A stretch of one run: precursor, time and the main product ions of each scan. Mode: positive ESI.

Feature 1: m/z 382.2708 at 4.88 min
81.0722 8
93.0726 8
105.0732 8
107.0890 8
117.0733 8
119.0893 10
121.1050 14
131.0900 9
133.1054 13
145.1058 24
147.1214 33
159.1216 14
163.1169 12
239.1870 8
253.2030 32
254.2103 22
265.2037 8
283.2149 16
311.2104 13
329.2210 100
347.2328 20
382.2695 16

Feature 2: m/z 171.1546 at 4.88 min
55.0562 22
64.8937 3
71.0927 3
72.0466 100
79.0570 3
83.0881 28
89.0737 86
89.9428 4
93.0726 5
100.1154 6
107.0891 4
111.0838 6
115.9428 3
125.0996 6
130.9705 8
148.9814 7
171.1545 85

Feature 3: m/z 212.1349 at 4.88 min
55.0562 79
69.0358 6
69.0722 9
82.9535 5
83.0881 100
97.1046 7
109.0683 7
124.1159 12
126.0952 100
137.1628 4
138.1320 23
152.1115 10
155.8044 5
166.1279 7
194.1239 44
212.1346 74

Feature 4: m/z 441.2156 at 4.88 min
67.0566 2
89.0414 6
117.0371 21
145.0329 52
149.0645 10
177.0601 100
248.1361 5
265.1625 30
291.1428 3
338.4204 2
441.2162 5

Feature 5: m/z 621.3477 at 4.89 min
96.8731 5
120.0845 6
180.1078 12
210.1198 8
211.1305 7
256.0592 5
271.1523 7
299.1484 18
333.1945 17
346.2033 35
348.2171 10
357.1568 7
358.1619 12
373.1857 100
406.2226 13
464.2314 30
465.2402 16
496.2610 25
497.2677 18
589.3209 48
603.6346 7
621.3461 6

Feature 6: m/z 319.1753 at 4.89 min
106.0684 13
108.0838 2
124.0795 6
126.0953 2
132.0851 6
134.0642 13
135.0721 4
136.0801 3
148.0803 100
149.0880 3
150.0956 2
166.0914 76
176.0759 7
194.0873 40
231.1567 3
273.1678 24
291.1790 4
301.1637 20
319.1753 5

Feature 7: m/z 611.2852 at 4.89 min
119.0895 10
126.0259 100
157.1060 13
169.1063 10
183.1226 16
185.1380 10
197.1385 11
199.1546 14
208.0703 22
209.1388 19
211.1547 9
227.1499 19
235.1547 19
253.1667 14
317.2354 26
335.2472 64
353.2583 12
460.2656 49
478.2772 98
496.2878 28
514.2986 69
531.3284 19

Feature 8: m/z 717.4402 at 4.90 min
55.0563 3
70.0673 100
72.0830 40
84.0470 4
86.0991 77
102.0581 4
120.0846 75
132.1058 7
181.1025 6
185.1707 35
213.1665 30
219.1560 5
229.1617 81
249.1323 4
277.1271 16
340.1972 3
358.2076 3
360.2391 11
390.2151 3
461.2915 10
489.2859 27
717.4379 3

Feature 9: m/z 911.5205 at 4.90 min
56.9649 4
63.9408 4
72.9232 4
94.0647 5
136.0801 10
164.0759 14
168.9135 5
180.1075 8
211.1290 9
285.1687 31
343.1753 67
344.1831 85
468.2644 10
591.3365 17
592.6763 5
593.3508 100
619.7169 5
623.4803 5

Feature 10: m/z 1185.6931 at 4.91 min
83.0881 4
136.0798 8
164.0755 12
180.1067 7
211.1293 10
212.1371 6
225.1453 10
270.1434 4
271.1525 9
283.1521 4
285.1681 33
299.1833 3
343.1753 70
344.1831 100
345.1861 11
468.2622 6
489.2349 3
591.3345 10
592.3405 6
593.3510 97
594.3533 7
610.9874 3

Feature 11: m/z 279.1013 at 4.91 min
55.9463 2
57.0719 4
92.0522 5
108.0477 8
117.0734 3
121.0313 2
122.0752 2
124.0808 3
124.0909 7
149.0279 55
156.0161 4
173.0564 6
191.9078 2
201.0525 28
204.0497 8
219.0633 34
279.1014 100

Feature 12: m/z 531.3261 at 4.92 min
95.0884 17
109.1046 9
119.0894 15
126.0259 78
131.0891 9
133.1056 9
145.1057 11
147.1208 11
157.1062 10
159.1220 10
163.1162 9
171.1219 9
197.1385 10
208.0703 13
227.1491 9
317.2363 15
335.2461 36
353.2566 9
460.2661 62
478.2762 100
496.2851 23
514.2997 32

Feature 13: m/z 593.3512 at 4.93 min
55.0562 2
83.0883 4
120.0846 3
121.0924 3
136.0800 12
164.0757 13
180.1072 6
211.1294 17
212.1372 9
225.1455 11
269.1364 5
270.1439 8
271.1526 10
283.1525 6
284.1599 2
285.1682 35
343.1756 51
344.1826 100
345.1820 6
468.2633 11
469.2713 9
593.3507 80

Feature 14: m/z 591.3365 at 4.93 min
136.0800 19
164.0756 18
180.1075 5
211.1294 8
225.1452 6
269.1355 3
283.1532 4
343.1755 100
466.2482 5
467.2561 4
591.3356 43

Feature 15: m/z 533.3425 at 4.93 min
81.0724 8
93.0727 9
95.0885 8
105.0732 10
107.0887 8
119.0893 11
121.1049 8
126.0259 100
133.1053 11
145.1057 8
147.1215 11
157.1062 8
159.1217 15
161.1373 11
199.1542 9
213.1702 7
319.2512 9
337.2624 20
355.2733 10
462.2809 58
480.2922 73
498.3036 12

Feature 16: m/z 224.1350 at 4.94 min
53.0406 2
58.0672 12
59.0230 1
60.0828 8
79.0567 20
91.0571 19
93.0728 64
95.0520 5
103.0575 2
105.0478 3
113.9672 3
119.0528 8
121.0686 19
124.0792 1
141.9634 2
147.9597 1
155.9799 2
159.9747 2
165.0599 38
194.1600 2
200.9784 2
224.1350 100

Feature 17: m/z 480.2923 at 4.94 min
67.0564 8
81.0723 11
93.0727 7
95.0884 13
105.0732 13
107.0887 11
119.0893 12
121.1049 10
126.0259 100
131.0895 10
133.1052 9
147.1214 12
157.1060 7
159.1219 19
161.1376 13
199.1542 9
213.1704 9
319.2520 10
337.2628 27
355.2743 11
462.2812 41
480.2908 18

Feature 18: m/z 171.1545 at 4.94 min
55.0563 23
72.0466 96
75.9335 3
83.0881 27
89.0737 89
89.9430 4
93.0728 4
100.1154 8
107.0890 4
107.9534 4
111.0833 4
125.0998 5
130.9706 5
148.9817 7
171.1544 100

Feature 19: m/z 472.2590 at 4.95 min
108.0477 6
120.0845 4
121.0922 3
124.0796 10
138.0957 6
168.0708 6
180.1075 100
303.1796 25
347.1705 25
472.2584 9

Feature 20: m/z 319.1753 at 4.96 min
79.0566 2
93.0728 3
106.0685 12
107.0763 2
120.0847 2
124.0797 7
132.0849 5
134.0642 13
135.0720 4
136.0801 4
148.0802 100
149.0881 3
150.0959 3
166.0914 75
176.0761 5
194.0872 43
231.1559 2
273.1681 25
291.1797 5
301.1636 23
319.1741 6

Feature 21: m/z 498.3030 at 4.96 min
79.0566 9
81.0724 14
93.0727 13
95.0885 16
105.0731 11
107.0886 11
119.0893 10
121.1051 9
126.0259 100
131.0898 11
143.0896 9
145.1056 9
157.1060 13
159.1220 16
161.1377 10
185.1389 9
199.1543 11
209.1387 11
319.2521 9
337.2629 40
462.2817 74
480.2961 24

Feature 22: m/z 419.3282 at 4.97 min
57.0719 48
71.0878 100
85.1038 49
119.0900 4
121.0323 7
127.1523 8
149.0280 100
252.9968 4

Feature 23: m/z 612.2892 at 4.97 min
126.0259 100
131.0897 11
145.1054 14
157.1057 17
208.0708 19
209.1389 22
227.1499 13
319.2532 11
335.2474 21
336.2509 22
460.2651 24
461.2678 17
462.2813 31
478.2740 30
479.2813 45
480.2946 13
496.2898 13
497.2886 13
498.3032 11
514.2974 19
515.3012 27
532.3271 15

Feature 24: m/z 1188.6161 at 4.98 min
95.9010 5
120.0847 5
136.0803 7
164.0759 12
180.1081 8
211.1292 8
271.1519 7
285.1684 39
325.8000 5
343.1759 51
344.1832 100
345.1863 9
384.7220 7
468.2594 7
590.4783 6
593.3508 77

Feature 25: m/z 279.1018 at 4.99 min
53.0405 2
69.0717 2
81.0721 2
92.0521 7
95.0519 2
108.0476 7
121.0324 3
121.0430 2
124.0906 12
149.0279 60
156.0159 7
173.0568 5
201.0525 21
204.0498 11
219.0636 38
279.1014 100

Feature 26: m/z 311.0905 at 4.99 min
55.0197 8
55.0562 8
65.0407 10
69.0721 12
79.0568 12
81.0724 15
92.0523 47
93.0728 10
95.0883 10
99.0837 10
105.0731 8
107.0889 15
108.0478 60
125.0998 12
145.1057 8
154.0664 8
156.0162 37
156.0816 58
245.1102 12
275.2088 16
293.2190 14
311.0907 100

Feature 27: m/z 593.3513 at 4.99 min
55.0562 3
83.0880 4
121.0923 3
136.0799 14
164.0756 14
165.0786 2
180.1078 5
211.1293 15
212.1374 8
225.1455 9
269.1361 3
270.1444 6
271.1535 9
283.1531 6
285.1685 30
343.1332 2
343.1753 53
344.1826 100
345.1814 8
468.2635 13
469.2702 8
593.3503 76

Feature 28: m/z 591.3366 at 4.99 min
136.0799 18
164.0756 18
180.1075 4
211.1296 8
225.1451 6
269.1369 2
283.1530 4
343.1754 100
466.2486 5
467.2557 3
591.3353 47

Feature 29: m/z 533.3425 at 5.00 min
81.0724 9
93.0727 7
95.0884 8
105.0732 10
107.0888 8
108.0147 7
119.0894 8
126.0259 100
133.1054 10
145.1058 7
147.1213 9
157.1060 7
159.1218 13
161.1375 10
173.1380 7
213.1706 6
319.2513 9
337.2623 16
355.2738 9
462.2812 40
480.2922 72
498.3041 9

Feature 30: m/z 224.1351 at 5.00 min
51.0249 1
53.0404 2
58.0672 14
60.0829 7
79.0566 20
91.0570 19
93.0728 65
95.0521 5
103.0576 2
105.0480 2
113.9672 4
119.0527 10
121.0686 24
124.0798 2
141.9634 2
151.1557 2
155.9793 4
159.9743 2
165.0597 35
200.9779 3
224.1350 100

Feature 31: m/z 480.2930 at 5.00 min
67.0564 7
81.0722 8
93.0728 11
95.0887 9
105.0732 11
107.0889 11
108.0147 6
119.0894 10
121.1050 8
126.0258 100
131.0895 6
133.1053 8
145.1060 8
147.1213 11
159.1218 13
161.1374 11
171.1219 6
319.2523 7
337.2624 18
355.2733 7
462.2818 33
480.2934 13

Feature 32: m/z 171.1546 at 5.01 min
55.0563 23
72.0467 94
83.0881 29
89.0737 91
89.9426 4
89.9767 3
100.0593 3
100.1152 3
125.1005 5
130.9708 4
131.0708 3
131.0810 4
148.9823 6
171.1544 100

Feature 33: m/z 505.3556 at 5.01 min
69.0721 6
74.0096 2
86.0991 100
93.0729 4
95.0888 3
107.0891 3
120.0846 75
125.1001 3
154.8063 3
161.1918 2
199.1865 24
226.2401 3
227.1823 19
279.1789 37
374.2545 4
419.6819 3
425.7532 3
441.1284 3

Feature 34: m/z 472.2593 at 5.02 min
108.0478 6
120.0845 4
121.0922 2
124.0796 11
138.0957 7
168.0707 7
180.1075 100
303.1796 21
347.1706 27
472.2582 8

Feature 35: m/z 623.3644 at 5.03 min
55.0561 7
62.0352 5
103.0714 6
108.0843 8
126.1388 8
180.1071 12
182.1164 6
211.1294 10
271.1527 9
272.7867 7
299.1483 52
303.1824 8
343.1756 18
344.1838 10
348.2178 12
373.1884 13
460.8594 8
466.2474 82
467.2552 11
468.2648 10
501.9986 6
591.3362 100

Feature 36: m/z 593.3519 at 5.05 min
55.0561 3
83.0880 3
121.0924 5
136.0800 14
164.0757 14
180.1077 6
211.1294 16
212.1372 10
225.1455 14
269.1374 5
270.1441 8
271.1521 11
283.1528 7
285.1686 39
299.1843 5
300.1892 4
343.1756 54
344.1831 100
345.1834 5
468.2631 12
469.2701 8
593.3510 82

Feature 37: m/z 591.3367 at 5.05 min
120.0843 2
136.0800 16
164.0757 19
180.1077 5
211.1295 8
225.1459 8
239.1606 2
269.1362 3
283.1527 4
299.1495 3
299.1843 39
343.1755 100
466.2475 8
467.2550 5
591.3354 57

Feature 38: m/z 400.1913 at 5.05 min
69.0358 3
69.0721 8
79.0566 3
81.0724 9
95.0884 4
108.0147 5
109.0681 9
121.0686 6
126.0259 100
137.0640 56
139.1158 4
149.1006 4
163.0805 15
177.0965 61
189.0970 5
191.1128 7
201.0973 4
257.1600 10
264.1349 8
275.1728 19
276.1331 4
400.1890 6

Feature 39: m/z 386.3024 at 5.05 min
81.0724 15
95.0884 12
105.0732 18
107.0889 8
119.0890 11
145.1059 15
147.1216 28
157.1063 14
159.1221 15
161.1372 10
165.0959 13
173.1380 12
180.1076 19
181.1105 12
185.1382 10
215.1486 9
255.2185 98
273.2293 16
279.2197 11
297.2303 31
315.2419 100
333.2517 33

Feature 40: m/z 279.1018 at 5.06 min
57.0718 4
65.0407 3
91.0570 3
92.0524 8
95.0891 2
105.0731 3
108.0477 9
121.0315 2
122.0747 3
124.0910 11
137.0639 3
149.0281 60
156.0157 4
173.0572 6
201.0525 30
204.0502 9
219.0638 42
261.1578 3
279.1015 100

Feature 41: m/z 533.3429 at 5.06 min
81.0724 9
93.0728 7
95.0886 9
105.0732 9
107.0889 7
108.0148 8
119.0891 8
126.0259 100
133.1055 9
145.1060 7
147.1214 9
157.1061 7
159.1218 14
161.1374 9
199.1541 7
208.0704 6
319.2523 8
337.2624 19
355.2729 8
462.2814 47
480.2925 83
498.3045 9

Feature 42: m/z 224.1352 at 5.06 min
58.0672 12
60.0829 10
72.0831 3
77.0407 2
79.0567 25
91.0571 19
93.0728 67
95.0520 5
103.0574 3
105.0476 4
113.9672 5
119.0530 7
121.0687 22
124.0794 3
141.9625 1
155.9795 3
165.0598 39
177.9615 2
200.9782 3
224.1349 100

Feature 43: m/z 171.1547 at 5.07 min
55.0562 21
72.0467 100
83.0881 25
89.0737 85
107.0887 4
111.0841 4
125.0999 4
148.9814 7
171.1544 85

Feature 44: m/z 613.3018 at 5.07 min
81.0724 9
95.0884 8
105.0733 8
107.0888 9
119.0892 9
126.0259 66
133.1053 9
145.1057 10
157.1064 12
159.1219 13
185.1381 9
199.1543 12
208.0704 14
209.1389 24
213.1699 11
227.1502 15
319.2514 21
337.2626 30
462.2811 100
480.2921 54
498.3032 38
516.3141 16

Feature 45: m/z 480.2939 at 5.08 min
67.0563 8
81.0724 14
93.0728 9
95.0887 10
105.0731 15
107.0888 16
108.0145 9
119.0894 11
126.0259 100
131.0899 8
133.1052 7
143.0903 7
145.1056 9
147.1214 13
159.1217 16
161.1371 9
208.0715 9
319.2520 14
337.2623 23
355.2747 9
462.2808 35
480.2935 15

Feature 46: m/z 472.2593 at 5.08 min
108.0478 7
120.0845 4
121.0924 2
124.0797 11
136.1165 2
138.0957 6
168.0706 6
180.1076 100
303.1798 22
346.1589 2
347.1703 34
472.2581 9

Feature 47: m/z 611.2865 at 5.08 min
55.0562 9
93.0728 8
105.0726 8
126.0258 100
145.1058 10
157.1066 8
169.1066 11
197.1391 10
208.0703 22
209.1397 12
227.1500 11
235.1560 14
244.1176 7
253.1661 9
317.2375 19
335.2465 39
353.2583 16
460.2656 48
478.2771 74
496.2864 32
514.2979 59
531.3252 10

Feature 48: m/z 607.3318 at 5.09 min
79.0565 3
96.0838 4
120.0840 4
124.0796 17
134.1002 5
136.0797 4
138.0958 5
162.0959 3
164.0757 5
180.1075 100
199.1274 2
242.1474 3
257.1732 4
285.1311 6
301.1642 10
303.1459 3
303.1801 34
303.2142 4
358.1624 5
359.1703 7
482.2441 18
607.3293 7

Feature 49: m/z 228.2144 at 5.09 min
54.9026 26
55.9365 35
72.0831 100
74.0227 32
118.9710 83
119.9789 93
139.8182 28
163.9446 68
181.9569 61
183.1548 41

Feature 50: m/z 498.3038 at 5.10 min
81.0724 14
93.0729 12
95.0885 16
105.0730 9
107.0890 14
108.0151 10
109.1043 9
119.0892 17
121.1050 10
126.0259 100
133.1059 10
143.0896 9
157.1061 15
159.1217 15
166.0914 9
208.0705 14
213.1703 11
227.1499 9
319.2502 13
337.2631 37
462.2794 65
480.2924 22

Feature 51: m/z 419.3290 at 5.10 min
57.0719 49
71.0878 100
85.1039 47
107.0890 5
127.1525 6
149.0279 90
167.0386 6
295.1497 5
374.1705 4

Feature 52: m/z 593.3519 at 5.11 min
55.0561 2
83.0881 4
120.0844 2
121.0925 4
136.0800 12
164.0758 12
180.1073 5
211.1296 12
212.1371 9
225.1456 13
269.1368 4
270.1448 7
271.1523 11
283.1521 5
285.1685 33
299.1852 4
343.1756 54
344.1830 100
345.1832 5
468.2630 13
469.2723 8
593.3512 79

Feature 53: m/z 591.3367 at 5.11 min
136.0800 16
164.0758 18
180.1075 5
211.1295 7
225.1454 8
269.1367 3
283.1523 4
299.1844 29
343.1755 100
466.2480 6
467.2574 4
591.3356 51

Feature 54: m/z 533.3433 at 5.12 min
81.0724 8
85.0675 7
93.0727 8
95.0884 8
105.0732 11
107.0887 7
108.0147 8
119.0895 8
126.0258 100
133.1052 8
145.1054 9
147.1212 8
159.1218 18
161.1373 11
185.1379 7
199.1540 8
319.2519 8
337.2628 16
355.2733 8
462.2810 49
480.2924 81
498.3033 12

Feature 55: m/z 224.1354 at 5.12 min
53.0404 1
58.0672 11
60.0827 8
74.9355 1
77.0410 2
79.0566 19
91.0571 19
93.0728 68
95.0521 4
103.0572 3
105.0480 4
113.9671 3
119.0528 8
121.0686 22
155.9798 3
159.9498 2
159.9737 2
165.0597 35
224.1349 100

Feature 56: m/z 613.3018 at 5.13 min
81.0723 8
95.0884 9
105.0730 9
107.0888 10
119.0893 9
126.0259 66
145.1059 9
157.1063 12
159.1218 13
185.1380 9
199.1541 12
208.0702 13
209.1388 22
213.1702 11
227.1501 17
227.1852 8
319.2517 19
337.2626 32
462.2813 100
480.2922 53
498.3034 42
516.3157 17

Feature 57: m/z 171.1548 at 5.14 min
55.0562 22
69.0720 5
72.0466 100
83.0882 29
89.0737 85
89.9424 4
100.1152 14
107.0891 6
111.0843 8
125.1002 5
130.9709 4
148.9817 8
171.1546 94

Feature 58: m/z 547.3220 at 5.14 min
67.0564 7
81.0724 9
91.0571 7
93.0727 15
95.0885 22
105.0732 16
107.0891 11
108.0149 6
109.1044 6
119.0891 7
121.1057 7
126.0258 76
133.1055 9
135.1207 5
145.1059 12
147.1215 12
159.1216 5
161.1377 5
171.1213 5
185.1377 5
387.2642 62
512.2839 100

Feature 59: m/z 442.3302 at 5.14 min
55.0563 11
67.0564 8
70.0674 26
81.0724 18
93.0728 16
95.0886 19
105.0734 9
107.0889 15
119.0892 11
133.1056 11
143.0900 10
145.1060 10
151.1160 10
157.1057 12
159.1216 9
165.0963 11
197.1389 10
211.1539 11
335.2472 16
353.2582 58
371.2694 100
389.2805 24

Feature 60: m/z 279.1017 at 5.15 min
57.0719 2
67.0563 3
81.0726 2
92.0523 5
95.0887 2
97.0677 2
107.0881 2
108.0479 6
121.0322 3
124.0909 9
129.0744 3
149.0280 44
156.0161 4
173.0568 6
201.0527 26
204.0503 10
219.0639 30
261.1191 2
279.1016 100

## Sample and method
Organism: Mus musculus
Acquired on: Q Exactive
Project: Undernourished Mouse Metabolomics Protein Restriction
